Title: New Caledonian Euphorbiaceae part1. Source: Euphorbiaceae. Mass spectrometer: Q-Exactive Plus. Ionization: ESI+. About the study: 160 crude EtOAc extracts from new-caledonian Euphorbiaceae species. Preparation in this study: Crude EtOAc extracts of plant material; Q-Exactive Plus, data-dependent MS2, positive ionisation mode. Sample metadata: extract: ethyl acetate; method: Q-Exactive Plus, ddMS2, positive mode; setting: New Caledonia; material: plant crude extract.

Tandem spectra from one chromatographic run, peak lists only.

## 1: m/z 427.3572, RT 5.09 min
Mass	rel. int.
69.0704	23.8
81.0703	69.4
93.0700	26.8
95.0859	100.0
105.0700	18.7
107.0857	32.4
109.1013	54.6
119.0855	20.3
121.1009	42.1
123.1171	31.7
133.1009	25.5
135.1167	36.8
137.1323	85.7
145.1009	23.8
147.1172	27.6
149.1324	23.8
159.1168	25.1
161.1321	21.8
173.1323	25.2
185.1322	21.4
187.1484	18.5
199.1481	25.3

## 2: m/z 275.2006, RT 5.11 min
Mass	rel. int.
67.0549	45.0
69.0704	45.4
79.0548	50.7
81.0704	79.2
83.0496	30.7
91.0546	44.9
93.0703	91.5
95.0859	63.8
105.0701	79.8
107.0858	76.3
109.0651	39.7
109.1014	29.9
119.0857	61.4
121.0649	30.3
121.1013	62.1
131.0855	39.8
133.1012	77.6
135.1168	45.7
145.1012	40.9
147.1168	74.0
159.1166	36.2
275.2004	100.0

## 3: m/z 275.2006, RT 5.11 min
Mass	rel. int.
67.0548	20.8
69.0704	22.9
79.0547	19.3
81.0703	43.2
83.0495	26.3
91.0546	27.2
93.0702	36.3
95.0858	31.6
105.0701	50.8
107.0857	33.5
109.0650	23.7
109.1014	18.9
119.0856	38.6
121.0649	22.1
121.1013	24.7
131.0855	35.4
133.1011	50.3
145.1009	29.2
147.1166	53.3
159.1167	27.6
257.1898	23.2
275.2003	100.0

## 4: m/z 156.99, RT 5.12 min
Mass	rel. int.
53.9399	1.2
72.9377	2.0
74.9380	31.6
78.9975	2.7
92.9484	9.8
97.0079	7.1
106.9922	16.4
110.0715	2.9
113.9638	2.1
114.9666	1.8
115.9642	100.0
116.9730	2.3
125.0025	20.4
126.9554	1.8
133.9746	20.2
142.0775	1.3
156.9901	1.5

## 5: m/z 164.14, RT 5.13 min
Mass	rel. int.
55.9350	1.7
71.9299	1.7
72.9376	18.8
81.0703	0.8
89.9401	1.8
90.9481	8.5
93.0701	1.6
99.9482	1.6
100.0244	2.0
107.0858	2.7
113.9638	74.9
115.9431	1.6
121.1014	1.4
131.9742	19.5
133.9534	2.0
135.1047	0.9
140.9723	2.0
164.1432	100.0

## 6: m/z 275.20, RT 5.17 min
Mass	rel. int.
55.0549	27.4
67.0547	27.9
69.0703	29.8
79.0547	22.3
81.0704	48.8
91.0545	42.1
93.0700	38.9
95.0859	57.3
105.0701	70.8
107.0857	38.6
109.1011	34.1
119.0856	70.5
121.1015	31.0
131.0852	32.0
133.1012	69.4
135.1166	31.8
145.1011	27.9
147.1169	68.0
149.1325	22.3
159.1170	31.5
257.1897	21.2
275.2004	100.0

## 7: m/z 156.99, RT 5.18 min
Mass	rel. int.
53.9398	1.2
63.9261	1.6
72.9376	2.0
74.9380	31.3
78.9975	2.9
92.9484	10.0
97.0079	6.0
106.9921	15.6
110.0716	2.2
113.9640	1.5
114.9651	1.5
115.9642	100.0
116.9717	1.7
125.0025	19.7
126.9554	2.0
133.9745	20.1
142.0772	1.3
156.9903	1.5

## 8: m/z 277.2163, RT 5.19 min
Mass	rel. int.
55.0548	6.2
67.0548	10.7
69.0704	7.7
79.0547	12.8
81.0703	22.9
93.0702	26.4
95.0860	11.8
105.0702	5.3
107.0858	17.6
109.0649	8.4
109.1013	8.4
111.0442	10.3
119.0855	6.8
121.1013	19.4
133.1011	10.3
135.1168	16.8
137.0596	100.0
138.0626	6.1
147.1165	8.3
149.1325	7.0
175.1116	5.3
277.2158	8.1

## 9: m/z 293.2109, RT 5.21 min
Mass	rel. int.
55.0549	10.3
67.0548	16.7
69.0704	19.7
79.0546	10.1
81.0704	28.7
83.0857	6.9
93.0703	22.8
95.0494	9.4
95.0859	22.6
97.0652	7.6
105.0702	16.0
107.0858	7.2
109.1015	14.6
119.0857	17.0
121.1013	8.7
123.0805	8.6
133.1012	18.8
135.1167	9.3
145.1011	9.3
151.1116	9.4
275.2001	17.4
293.2109	100.0

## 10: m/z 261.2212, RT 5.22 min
Mass	rel. int.
67.0548	45.8
79.0547	54.1
81.0703	68.6
93.0702	100.0
95.0859	62.3
105.0700	22.3
107.0857	87.2
109.1013	33.6
119.0856	23.4
121.1012	92.3
131.0854	21.9
133.1012	26.2
135.1167	73.1
145.1011	29.1
147.1168	26.9
149.1323	59.7
159.1167	22.0
161.1324	29.2
163.1480	45.2
173.1322	23.6
243.2105	56.8
261.2210	65.2

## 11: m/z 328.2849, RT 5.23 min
Mass	rel. int.
56.0501	4.1
57.0707	1.2
60.0451	12.7
67.0549	1.6
69.0706	1.1
71.0499	1.1
72.0448	1.4
74.0606	100.0
81.0703	4.9
83.0861	1.8
93.0705	1.1
95.0859	4.2
97.1015	1.3
107.0858	1.9
109.1014	1.4
121.1019	1.4
130.0867	1.3
135.1170	1.4
147.1174	1.1
159.1162	1.4
226.2168	6.6
227.2196	1.6

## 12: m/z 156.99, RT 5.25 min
Mass	rel. int.
53.9397	1.3
72.9377	1.9
74.9380	31.4
78.9976	3.0
92.9484	10.3
97.0079	6.3
106.9922	15.4
110.0714	2.6
113.9639	1.9
114.9653	1.8
115.9642	100.0
116.9727	2.1
125.0025	19.3
126.9555	1.7
133.9746	19.5
142.0775	1.7
156.9904	1.2

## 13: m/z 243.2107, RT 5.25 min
Mass	rel. int.
67.0547	8.6
81.0703	22.8
93.0702	12.7
95.0858	20.6
105.0699	10.9
107.0857	12.5
109.1012	14.9
119.0855	18.6
121.1012	20.1
131.0856	14.3
133.1010	23.2
135.1167	16.5
145.1009	24.6
147.1168	26.8
149.1326	10.3
159.1167	26.5
161.1323	45.4
173.1321	37.8
187.1480	26.5
201.1635	11.8
233.8997	9.3
243.2106	100.0

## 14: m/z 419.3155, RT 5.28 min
Mass	rel. int.
81.0703	10.1
93.0700	20.1
95.0858	44.2
107.0858	33.2
109.1013	27.7
119.0857	27.1
121.1013	40.6
133.1015	40.8
135.1169	46.6
145.1010	16.1
147.1169	46.5
149.1324	18.5
159.1169	24.6
161.1321	24.6
173.1320	15.6
175.1478	8.8
187.1483	26.5
189.1640	100.0
193.1213	8.7
201.1634	27.7
203.1804	15.9
383.2958	28.5

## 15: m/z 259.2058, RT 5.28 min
Mass	rel. int.
81.0704	19.8
91.0546	16.2
93.0702	18.3
95.0859	20.3
105.0700	46.0
117.0699	35.2
119.0856	50.0
129.0698	23.7
131.0855	42.9
133.1011	55.7
143.0855	29.5
145.1010	42.8
147.1167	48.4
157.1010	24.8
159.1167	100.0
161.1319	22.4
171.1166	33.4
173.1322	73.2
185.1324	51.6
199.1482	34.7
241.1949	25.5
259.2054	46.3

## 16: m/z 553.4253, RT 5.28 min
Mass	rel. int.
67.0548	66.6
69.0704	50.9
81.0703	86.0
93.0702	51.2
95.0859	100.0
105.0702	47.1
107.0858	48.2
109.1013	46.2
119.0857	60.8
121.1012	45.2
131.0855	43.3
133.1012	54.3
143.0852	39.3
145.1011	63.4
147.1168	43.5
157.1011	49.3
159.1168	53.4
171.1167	59.7
173.1324	38.2
185.1322	42.2
199.1478	41.6
553.4313	39.4

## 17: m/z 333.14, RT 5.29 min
Mass	rel. int.
131.0002	35.8
140.9845	31.3
143.0002	21.5
154.9999	24.3
157.0156	23.1
169.0158	34.0
170.9953	24.7
174.9902	82.1
177.0208	24.8
181.0152	18.2
183.0316	20.9
185.0108	46.1
189.0056	100.0
191.0363	24.4
195.0319	18.0
199.0264	41.9
201.0056	25.4
203.0211	31.7
209.0108	17.5
211.0264	20.3
215.0206	24.5
315.1630	78.7

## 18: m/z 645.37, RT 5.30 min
Mass	rel. int.
170.9950	14.2
174.9901	71.2
185.0106	52.3
189.0056	100.0
191.0362	13.4
199.0258	42.1
201.0057	21.9
203.0213	67.0
205.0524	23.4
209.0100	21.4
211.0266	28.3
215.0212	21.9
233.0822	16.4
235.0266	23.6
237.0419	25.3
239.0578	25.5
263.0580	33.6
277.0730	13.5
330.1232	24.2
331.1335	23.5
332.1381	27.4
333.1362	72.6

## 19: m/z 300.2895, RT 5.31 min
Mass	rel. int.
57.0706	19.5
58.0658	37.4
66.0017	3.4
67.0548	1.3
69.0702	1.7
71.0861	10.7
81.0702	3.4
83.0860	1.6
85.1016	8.1
93.0701	1.5
95.0856	3.2
104.0708	58.8
107.0856	1.6
109.1012	1.2
119.0852	0.9
147.1162	1.0
159.1185	0.9
175.1479	0.9
252.2691	2.0
264.2674	1.1
282.2785	3.4
300.2893	100.0

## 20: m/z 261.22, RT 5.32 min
Mass	rel. int.
67.0548	42.7
69.0704	25.0
79.0548	40.4
81.0704	54.3
91.0547	22.9
93.0703	100.0
95.0859	51.7
105.0702	27.1
107.0858	85.4
109.1015	30.6
119.0856	26.1
121.1013	65.0
133.1013	32.4
135.1169	44.7
145.1011	23.6
147.1169	27.9
149.1325	33.6
159.1170	24.1
161.1327	24.1
163.1483	26.8
243.2109	38.0
261.2210	37.9

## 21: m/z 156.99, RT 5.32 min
Mass	rel. int.
53.9398	1.0
72.9378	1.6
73.9382	1.1
74.9381	29.6
78.9976	2.7
92.9485	10.6
97.0080	5.5
106.9923	13.6
110.0715	2.4
113.9638	1.9
114.9667	1.2
115.9643	100.0
116.9727	2.0
125.0027	17.7
126.9553	1.3
133.9747	20.7
142.0777	1.8
156.9904	1.4

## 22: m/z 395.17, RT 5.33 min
Mass	rel. int.
57.0706	1.6
81.0703	1.7
93.0703	1.3
95.0858	3.6
96.0811	1.3
98.0967	100.0
99.1002	3.1
107.0856	1.4
109.0649	1.2
109.1014	1.7
119.0861	1.7
133.1013	2.8
147.1169	1.4
157.1016	1.2
182.1540	15.9
294.0891	1.2
311.1169	54.9
312.1191	3.5
329.1960	1.2
395.1734	3.0

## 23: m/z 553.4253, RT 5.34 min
Mass	rel. int.
67.0548	63.4
69.0705	52.0
81.0703	84.3
93.0703	46.3
95.0859	100.0
105.0701	41.5
107.0859	54.8
109.1013	55.9
119.0856	53.2
121.1012	50.1
133.1011	53.3
135.1169	38.9
143.0854	45.0
145.1011	61.8
157.1010	58.1
159.1167	55.8
171.1166	62.7
173.1324	53.7
183.1167	39.4
185.1323	57.8
199.1480	50.0
553.4291	45.6

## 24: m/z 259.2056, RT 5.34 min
Mass	rel. int.
67.0547	15.6
81.0703	16.0
91.0545	18.3
93.0702	13.9
105.0701	44.0
117.0700	29.5
119.0856	56.3
129.0697	15.2
131.0856	33.5
133.1011	56.4
143.0855	26.6
145.1011	52.3
147.1167	45.8
157.1010	25.3
159.1167	100.0
161.1323	23.9
171.1165	35.1
173.1323	59.2
185.1324	43.6
199.1477	24.4
241.1949	18.5
259.2052	41.4

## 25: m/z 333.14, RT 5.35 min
Mass	rel. int.
131.0004	38.1
140.9845	31.5
143.0002	21.1
155.0001	27.1
157.0158	23.0
167.0002	28.3
169.0159	28.0
170.9951	22.0
174.9902	81.2
177.0209	28.2
181.0161	20.0
183.0318	18.3
185.0109	59.3
189.0058	100.0
191.0364	20.9
199.0264	35.4
201.0056	24.1
203.0210	34.1
205.0526	17.2
209.0111	17.8
215.0205	17.0
315.1631	71.7

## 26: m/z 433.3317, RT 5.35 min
Mass	rel. int.
81.0705	20.4
95.0860	36.2
107.0859	27.0
109.1015	25.8
119.0858	32.0
121.1015	27.2
123.1169	14.8
133.1012	24.4
135.1169	34.5
147.1170	28.9
149.1328	21.3
151.1114	16.0
159.1169	17.1
161.1325	17.1
163.1483	18.4
187.1487	19.1
189.1639	100.0
201.1639	27.8
207.1743	35.4
215.1795	33.1
229.1949	14.9
397.3102	17.8

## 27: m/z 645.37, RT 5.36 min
Mass	rel. int.
169.0163	10.0
170.9957	11.8
174.9897	46.5
177.0219	21.6
181.0164	9.9
185.0113	46.9
189.0058	100.0
197.0113	9.8
199.0272	47.8
201.0064	10.2
203.0216	50.7
211.0268	22.0
215.0209	19.9
223.0271	10.3
225.0423	10.8
231.0681	13.2
237.0420	13.4
263.0575	12.9
277.0749	23.3
331.1310	11.6
332.1390	30.6
333.1364	61.8

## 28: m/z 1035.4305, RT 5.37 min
Mass	rel. int.
105.0335	2.2
117.0700	2.7
122.0603	1.9
142.0625	2.0
238.1224	25.4
239.1259	1.5
260.1044	13.5
292.0941	100.0
293.0976	5.6
529.2097	4.6

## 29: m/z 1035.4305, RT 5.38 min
Mass	rel. int.
105.0337	3.1
117.0700	3.8
122.0602	2.1
142.0627	2.5
238.1225	26.0
239.1259	5.5
260.1045	14.7
261.1076	2.9
292.0942	100.0
293.0975	19.9
529.2086	3.0
530.2144	1.7

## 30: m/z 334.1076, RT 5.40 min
Mass	rel. int.
174.9901	1.2
189.0067	2.1
273.0779	1.4
276.0649	1.2
289.0738	1.4
290.0811	31.9
291.0848	2.9
302.0816	4.1
304.0609	6.6
305.0680	1.8
318.0763	57.7
319.0839	74.2
320.0873	6.3
334.1076	100.0

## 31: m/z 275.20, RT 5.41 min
Mass	rel. int.
55.0550	21.3
67.0549	30.3
69.0705	20.9
79.0548	18.9
81.0703	48.1
83.0861	19.6
91.0547	57.5
93.0701	32.4
95.0858	35.4
105.0702	73.8
107.0859	36.2
109.1016	21.2
119.0857	77.3
121.1012	17.0
131.0856	27.0
133.1012	100.0
145.1012	42.2
147.1168	85.6
149.0960	18.7
159.1169	26.7
161.1326	21.1
275.2003	91.3

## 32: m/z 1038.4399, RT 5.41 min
Mass	rel. int.
105.0333	5.8
117.0702	4.8
118.0735	1.0
122.0602	2.0
142.0633	2.9
238.1226	30.7
239.1259	20.5
240.1283	4.0
260.1042	11.1
261.1072	10.9
292.0942	100.0
293.0978	72.5
294.1004	19.2
529.2052	1.4
530.2104	2.0
531.2179	1.9

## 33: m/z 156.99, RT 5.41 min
Mass	rel. int.
64.0960	1.5
72.9378	1.6
74.9381	32.2
78.9975	2.3
92.9485	10.6
97.0080	5.1
106.9922	12.0
110.0715	1.8
113.9641	1.6
114.9656	1.3
115.9643	100.0
116.9730	2.1
125.0026	16.9
126.9555	1.5
133.9747	20.1
142.0777	1.1
156.9903	1.7

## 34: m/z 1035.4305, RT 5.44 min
Mass	rel. int.
105.0340	1.1
117.0700	3.4
122.0599	1.2
238.1224	26.7
239.1258	1.3
260.1045	11.0
292.0942	100.0
293.0987	6.6
529.2086	4.6

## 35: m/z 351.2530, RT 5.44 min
Mass	rel. int.
57.0342	17.1
67.0548	42.3
69.0705	22.1
71.0861	100.0
79.0548	41.7
81.0703	65.5
83.0859	19.1
91.0546	26.0
93.0703	67.9
95.0859	52.1
97.0652	15.0
99.0808	48.7
105.0701	27.2
107.0858	40.9
109.1015	22.0
119.0857	25.7
121.1013	32.9
133.1011	26.0
135.1168	37.5
151.1115	31.5
161.1324	25.0
179.1429	62.9

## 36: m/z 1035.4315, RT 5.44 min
Mass	rel. int.
105.0334	1.9
117.0698	2.5
238.1223	28.7
239.1255	4.2
260.1039	12.6
261.1074	1.5
292.0938	100.0
293.0979	19.5
529.2065	1.7
530.2139	1.2
637.0566	1.2

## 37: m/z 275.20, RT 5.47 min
Mass	rel. int.
55.0548	19.4
57.0342	15.4
67.0547	23.9
69.0704	24.2
79.0547	17.7
81.0703	44.0
91.0545	47.5
93.0701	32.1
95.0858	31.8
105.0701	78.6
107.0858	31.1
109.1014	19.2
119.0856	76.8
121.1013	19.4
131.0857	22.3
133.1011	100.0
145.1012	33.3
147.1167	65.4
159.1168	26.4
161.1323	19.4
219.1742	31.0
275.2001	87.7

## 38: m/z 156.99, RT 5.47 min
Mass	rel. int.
72.9377	1.5
74.9380	30.7
78.9975	2.0
92.9484	10.4
97.0079	4.5
106.9922	11.1
110.0715	1.8
113.9639	1.6
114.9660	1.2
115.9642	100.0
116.9726	2.2
125.0025	14.5
133.9746	20.3
156.9910	1.1

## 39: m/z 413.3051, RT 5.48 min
Mass	rel. int.
81.0702	9.6
93.0701	8.3
95.0859	12.1
105.0701	5.9
107.0857	10.8
109.1012	10.4
119.0856	17.4
121.1013	17.3
133.1011	19.9
135.1167	20.1
147.1167	12.2
159.1167	6.3
163.1479	9.1
189.1635	81.8
190.1667	6.2
191.1065	98.2
192.1099	7.3
207.1742	100.0
208.1774	6.0
209.1169	9.8
219.1375	7.8
413.3066	18.6

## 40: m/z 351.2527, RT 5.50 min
Mass	rel. int.
55.0548	25.9
67.0548	73.2
69.0705	46.5
71.0860	80.5
79.0547	49.1
81.0703	100.0
83.0859	39.1
91.0546	24.4
93.0702	84.1
95.0494	27.8
95.0859	61.0
99.0807	58.9
105.0699	33.2
107.0857	74.4
109.1014	45.2
119.0856	37.8
133.1007	39.5
135.1167	34.5
147.1167	23.7
151.1112	50.5
161.1322	28.5
179.1428	38.3

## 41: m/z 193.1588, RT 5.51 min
Mass	rel. int.
69.0704	31.1
71.0497	27.4
81.0703	27.9
85.0653	19.2
93.0702	38.7
95.0495	34.4
95.0858	33.1
105.0701	16.7
107.0858	55.6
109.0650	98.2
109.1013	32.4
111.0805	12.6
119.0857	43.6
121.1014	15.3
123.1168	31.8
133.1012	40.8
135.1168	100.0
137.0958	27.0
149.1325	11.5
151.1115	11.5
175.1480	82.5
193.1587	84.6

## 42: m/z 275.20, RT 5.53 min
Mass	rel. int.
55.0549	40.6
67.0548	39.0
69.0704	33.9
79.0546	31.3
81.0703	52.0
83.0860	48.9
91.0545	68.5
93.0702	47.6
95.0859	40.2
105.0700	84.8
107.0858	45.7
109.1011	22.8
119.0855	80.5
121.1010	37.0
131.0854	33.8
133.1010	100.0
145.1011	36.3
147.1166	72.7
149.0959	32.4
159.1163	35.2
161.1321	26.1
275.2004	96.9

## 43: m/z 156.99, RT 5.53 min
Mass	rel. int.
72.9376	1.6
74.9380	30.4
78.9973	1.9
92.9484	9.9
97.0078	4.6
106.9921	12.0
110.0714	1.8
113.9638	1.3
115.9641	100.0
116.9724	2.7
125.0025	14.9
126.9555	1.3
133.9745	19.6
142.0777	1.8
156.9905	1.5

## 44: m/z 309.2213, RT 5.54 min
Mass	rel. int.
69.0704	38.3
81.0703	48.3
93.0701	49.0
95.0496	36.3
95.0858	48.6
97.0652	22.4
105.0702	46.3
107.0858	41.9
109.0650	21.4
109.1013	27.4
119.0856	49.1
121.1013	100.0
131.0853	30.2
133.1013	39.2
143.0858	25.4
145.1012	50.1
157.1008	30.8
159.1167	36.7
171.1169	20.9
173.1325	23.4
197.1325	22.5
309.2209	41.9

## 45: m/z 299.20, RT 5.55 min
Mass	rel. int.
55.0548	14.1
57.0705	14.9
81.0704	13.1
83.0860	19.7
95.0859	22.3
109.1014	20.8
147.0805	12.8
151.0751	14.4
161.0960	7.1
173.0959	63.1
185.0962	17.8
187.1116	52.8
197.0960	16.5
199.1118	37.0
201.1270	30.8
211.1115	65.1
213.1274	100.0
215.1429	7.7
225.1271	28.2
281.1899	33.3
282.2786	13.5
299.1996	14.9

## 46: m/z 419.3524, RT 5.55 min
Mass	rel. int.
71.0497	19.5
81.0703	34.4
85.0653	100.0
95.0858	43.4
107.0857	28.6
109.1014	30.9
111.0806	21.2
119.0857	34.0
121.1013	27.3
133.1010	31.7
135.1165	43.5
147.1168	22.3
149.1324	22.8
161.1322	31.9
163.1480	24.2
175.1478	21.5
179.1432	26.2
189.1636	54.2
203.1788	20.3
207.1743	81.6
215.1791	20.5
401.3415	32.9

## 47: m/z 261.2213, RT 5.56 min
Mass	rel. int.
69.0704	50.1
81.0703	63.9
93.0701	47.2
95.0858	77.3
97.1016	26.5
105.0701	30.9
107.0857	63.6
109.1013	42.5
119.0856	41.3
121.1012	77.3
133.1012	43.3
135.1167	63.6
145.1011	22.3
147.1167	64.4
149.1324	25.2
159.1167	36.7
161.1322	54.7
173.1322	34.1
187.1479	51.7
201.1633	23.8
203.1792	100.0
243.2106	40.3

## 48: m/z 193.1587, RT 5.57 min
Mass	rel. int.
69.0705	25.3
71.0497	20.6
81.0704	16.0
85.0652	16.3
93.0703	29.2
95.0495	35.2
95.0858	26.3
97.1015	13.7
105.0702	10.6
107.0858	37.2
109.0650	100.0
109.1013	19.0
119.0856	32.7
121.1014	11.6
123.0807	9.4
123.1170	29.0
133.1012	32.2
135.1168	57.8
137.0962	18.9
149.1326	13.3
175.1480	62.9
193.1587	78.2

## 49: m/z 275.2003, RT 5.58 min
Mass	rel. int.
55.0549	19.3
67.0548	29.2
69.0705	29.7
79.0547	19.7
81.0703	43.3
83.0860	20.9
91.0546	50.5
93.0703	32.1
95.0858	33.0
105.0702	84.3
107.0857	39.7
109.1014	18.9
119.0857	85.4
121.1011	23.1
131.0854	27.8
133.1011	100.0
145.1013	29.7
147.1167	67.1
149.0962	26.2
159.1165	23.7
161.1320	20.6
275.2004	93.6

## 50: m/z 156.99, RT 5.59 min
Mass	rel. int.
72.9376	1.5
74.9381	32.0
78.9975	1.9
92.9484	10.0
97.0079	3.9
106.9922	9.9
110.0716	2.1
113.9639	1.4
114.9655	1.0
115.9642	100.0
116.9730	2.2
125.0026	12.5
133.9746	20.9
142.0778	1.7
156.9907	1.4

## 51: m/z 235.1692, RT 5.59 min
Mass	rel. int.
57.0705	35.4
67.0548	3.4
69.0703	1.9
79.0547	2.2
81.0703	3.7
91.0546	1.0
93.0704	3.9
95.0859	4.0
107.0856	3.8
109.1012	2.1
119.0854	2.3
121.1013	2.8
123.0441	2.1
133.1010	3.1
135.1167	3.0
147.1167	1.9
159.1165	2.6
161.1319	2.0
179.1065	46.8
180.1099	2.8
189.1635	2.1
235.1690	100.0

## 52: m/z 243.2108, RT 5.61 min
Mass	rel. int.
64.0841	10.9
69.0704	7.7
81.0703	12.2
93.0702	6.8
95.0859	18.3
105.0701	10.8
107.0858	13.9
109.1014	14.3
119.0857	15.1
121.1011	14.2
131.0853	11.8
133.1011	15.3
135.1168	14.1
145.1009	26.1
147.1166	18.5
149.1323	9.0
159.1167	29.9
161.1324	20.4
173.1322	33.1
187.1479	43.4
201.1635	31.3
243.2105	100.0

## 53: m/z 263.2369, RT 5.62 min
Mass	rel. int.
57.0705	13.3
67.0548	65.5
69.0704	17.3
81.0703	100.0
83.0859	18.5
93.0702	21.4
95.0858	97.7
97.0650	14.1
107.0857	19.9
109.1013	57.6
119.0856	15.6
121.1012	22.5
123.1168	26.2
133.1011	21.4
135.1167	15.0
147.1166	15.6
149.1322	12.7
161.1322	15.1
163.1479	11.7
175.1478	11.8
245.2261	21.0
263.2365	24.9

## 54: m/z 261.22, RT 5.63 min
Mass	rel. int.
69.0704	55.7
81.0704	81.1
93.0701	80.3
95.0858	79.9
107.0857	90.5
109.1014	82.1
111.1170	40.2
119.0859	48.7
121.1013	100.0
133.1013	62.9
135.1169	87.1
145.1012	59.1
147.1167	88.1
149.1324	45.0
159.1169	57.1
161.1324	63.8
173.1322	49.6
187.1483	56.1
201.1630	43.0
203.1797	99.2
243.2106	87.7
261.2209	40.0

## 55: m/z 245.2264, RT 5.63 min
Mass	rel. int.
67.0548	37.5
69.0704	23.6
79.0547	23.2
81.0704	50.3
91.0546	31.1
93.0703	43.8
95.0859	60.8
105.0702	24.8
107.0858	45.1
109.1014	29.0
119.0856	42.7
121.1013	71.8
123.1171	15.4
133.1012	76.1
135.1168	28.7
147.1167	56.5
149.1324	28.3
161.1324	88.4
163.1480	41.0
175.1481	53.3
189.1637	18.3
245.2263	100.0

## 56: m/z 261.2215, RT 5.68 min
Mass	rel. int.
67.0548	37.6
79.0547	43.6
81.0704	65.5
93.0703	91.9
95.0859	74.6
105.0702	30.0
107.0858	75.4
109.1013	33.2
119.0856	33.0
121.1013	63.1
131.0855	45.6
133.1012	40.5
135.1168	61.7
145.1011	36.4
147.1167	42.5
149.1324	36.5
159.1166	40.2
161.1323	33.3
173.1323	38.2
187.1482	32.3
243.2106	100.0
261.2212	57.8

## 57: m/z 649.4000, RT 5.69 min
Mass	rel. int.
169.0155	18.1
170.9948	15.9
174.9899	34.9
179.0364	22.3
183.0316	20.4
185.0110	26.2
189.0055	80.5
191.0370	16.2
193.0524	19.7
199.0261	18.0
203.0209	33.4
207.0669	15.4
211.0264	18.0
215.0216	27.1
223.0264	15.8
225.0417	23.1
229.0370	25.2
237.0419	27.8
239.0577	22.4
251.0574	22.1
333.1385	15.5
335.1517	100.0

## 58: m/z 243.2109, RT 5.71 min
Mass	rel. int.
67.0548	7.8
81.0704	17.6
91.0543	6.8
93.0702	10.5
95.0858	18.2
105.0702	10.7
107.0857	8.9
109.1013	14.3
119.0857	18.8
121.1011	17.7
131.0855	23.3
133.1011	16.1
135.1167	12.0
145.1011	28.6
147.1167	22.5
149.1325	7.5
159.1167	29.2
161.1323	26.9
173.1324	41.2
187.1480	35.3
201.1638	17.9
243.2106	100.0

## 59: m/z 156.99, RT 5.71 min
Mass	rel. int.
72.9377	1.2
74.9381	31.5
78.9976	1.6
92.9484	9.8
97.0079	3.5
106.9922	10.1
110.0715	2.1
113.9641	1.1
114.9666	1.3
115.9643	100.0
116.9729	1.8
125.0026	11.7
133.9747	19.8
142.0775	2.1
156.9907	1.4

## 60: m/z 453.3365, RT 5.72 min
Mass	rel. int.
67.0548	19.0
69.0704	21.8
81.0703	68.9
83.0859	18.6
86.0969	20.2
95.0859	100.0
107.0860	28.3
109.1013	46.5
119.0857	21.7
121.1013	31.5
123.1168	59.2
133.1011	21.5
135.1170	16.3
137.1324	91.2
141.0910	18.4
147.1167	15.1
159.1171	17.5
161.1325	15.8
185.1326	15.3
199.1483	17.0
201.1639	17.5
209.1326	15.5

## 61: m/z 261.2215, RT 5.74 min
Mass	rel. int.
67.0549	49.1
79.0548	52.9
81.0704	70.0
93.0703	100.0
95.0859	69.6
105.0702	29.0
107.0859	80.0
109.1014	40.3
119.0859	30.7
121.1014	79.6
131.0856	34.6
133.1014	32.5
135.1169	76.5
145.1012	36.5
147.1167	37.2
149.1326	54.9
159.1168	30.5
161.1322	36.9
163.1480	42.4
173.1327	34.9
243.2108	84.7
261.2213	70.2

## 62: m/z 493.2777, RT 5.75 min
Mass	rel. int.
71.0804	1.1
81.0703	1.7
95.0863	2.1
107.0855	1.2
109.1013	1.4
111.0442	5.1
119.0858	1.2
135.1166	4.4
145.1009	1.2
161.1323	1.3
163.1115	1.5
173.1329	1.3
181.1227	2.7
203.1044	4.6
216.9721	1.2
292.9149	1.1
313.1622	100.0
314.1656	9.7
330.2442	1.1
353.1945	4.7
391.2088	29.8
392.2148	1.5

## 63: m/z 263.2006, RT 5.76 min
Mass	rel. int.
67.0548	16.3
69.0706	10.1
71.0497	7.3
79.0548	10.8
81.0704	29.1
91.0545	7.2
93.0702	21.3
95.0859	100.0
105.0701	10.2
107.0859	32.8
109.0650	7.7
109.1015	14.4
119.0856	11.6
121.1012	24.4
123.0805	95.8
133.1009	13.8
135.1169	8.0
137.0961	22.8
147.1167	9.4
151.1118	7.5
187.1485	12.8
263.1999	7.0
